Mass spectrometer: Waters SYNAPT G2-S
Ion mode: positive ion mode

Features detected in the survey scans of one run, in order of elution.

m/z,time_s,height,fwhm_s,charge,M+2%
570.436,859,6.6e2,32,-,-
551.520,859,6.4e2,28,-,-
391.347,861,4.0e3,9,-,-
705.531,861,2.3e3,21,1,31
839.322,861,2.0e3,36,1,24
691.515,861,1.7e3,38,1,-
719.548,861,1.7e3,36,1,-
473.312,861,1.5e3,7,-,-
413.331,861,1.1e3,5,-,-
341.248,861,6.7e2,13,-,-
565.330,861,6.5e2,16,-,-
369.301,863,2.4e3,7,-,-
385.275,863,1.9e3,7,-,-
325.273,863,1.7e3,7,-,-
347.318,863,1.5e3,7,-,-
761.593,863,1.1e3,17,-,-
485.313,863,9.3e2,34,-,-
194.114,863,7.8e2,17,-,-
798.191,863,6.9e2,21,1,-
947.772,864,1.5e3,46,1,40
413.275,864,1.3e3,21,-,-
733.567,864,1.1e3,25,1,-
429.248,864,1.0e3,13,-,-
122.918,864,1.0e3,17,-,-
599.461,864,9.8e2,38,-,-
469.338,864,9.1e2,17,-,-
242.922,864,8.7e2,10,-,-
689.552,864,7.7e2,25,-,-
229.138,864,7.4e2,36,-,-
258.898,864,7.0e2,8,-,-
285.094,864,7.0e2,127,-,-
537.502,864,6.7e2,76,-,-
666.661,866,1.2e3,13,1,-
614.461,866,7.8e2,48,-,-
270.100,867,1.4e3,8,-,-
90.969,867,8.3e2,11,-,-
747.577,867,8.0e2,27,-,-
693.559,867,7.6e2,11,2,-
840.332,867,6.6e2,21,-,-
522.610,869,3.3e3,11,1,-
621.395,869,7.8e2,17,-,-
338.344,872,7.3e3,11,1,-
752.618,872,1.2e3,10,1,-
148.082,872,1.1e3,9,-,-
453.793,874,3.7e3,17,-,-
99.505,874,2.4e3,13,-,-
145.949,874,1.2e3,8,-,-
87.997,874,8.2e2,15,-,-
313.906,874,7.8e2,6,-,-
577.462,874,7.3e2,15,-,-
98.954,876,6.5e4,8,-,-
139.982,876,4.1e4,8,-,-
100.950,876,2.2e4,8,-,-
232.888,876,1.7e4,6,-,-
141.977,876,1.5e4,8,1,12
124.958,876,8.9e3,8,-,-
250.861,876,6.2e3,8,-,-
115.957,876,6.1e3,8,-,-
90.500,876,5.1e3,8,-,-
252.857,876,4.6e3,8,-,-
99.961,876,4.2e3,11,-,-
230.887,876,4.2e3,8,-,-
140.989,876,4.2e3,16,-,-
165.986,876,3.9e3,10,-,-
126.953,876,3.3e3,8,-,-
102.947,876,3.2e3,8,-,-
143.953,876,3.0e3,11,-,-
78.992,876,2.7e3,8,-,-
117.953,876,2.3e3,8,-,-
91.498,876,2.3e3,8,-,-
248.861,876,2.2e3,8,-,-
69.987,876,2.0e3,8,-,-
167.982,876,1.6e3,8,-,-
222.864,876,1.5e3,6,-,-
243.881,876,1.5e3,10,-,-
236.881,876,1.4e3,6,-,-
101.957,876,1.2e3,11,-,-
215.886,876,8.9e2,10,-,-
79.989,876,8.7e2,8,-,-
82.007,876,8.7e2,8,-,-
101.950,876,8.6e2,8,-,-
138.974,876,7.9e2,15,-,-
140.955,876,7.6e2,10,-,-
112.960,876,7.6e2,11,-,-
133.968,876,7.1e2,10,-,-
84.953,878,1.7e4,8,-,-
184.880,878,2.6e3,8,-,-
225.908,878,9.6e2,6,-,-
96.965,878,8.8e2,8,-,-
503.218,878,8.5e2,10,-,-
88.995,878,6.5e2,20,-,-
137.958,880,1.9e3,15,-,-
100.503,880,1.3e3,15,-,-
125.957,880,9.4e2,13,-,-
116.969,885,1.0e3,17,-,-
131.924,891,1.8e3,12,-,-
368.274,891,1.1e3,10,-,-
101.943,893,1.8e3,12,-,-
142.970,893,1.2e3,10,-,-
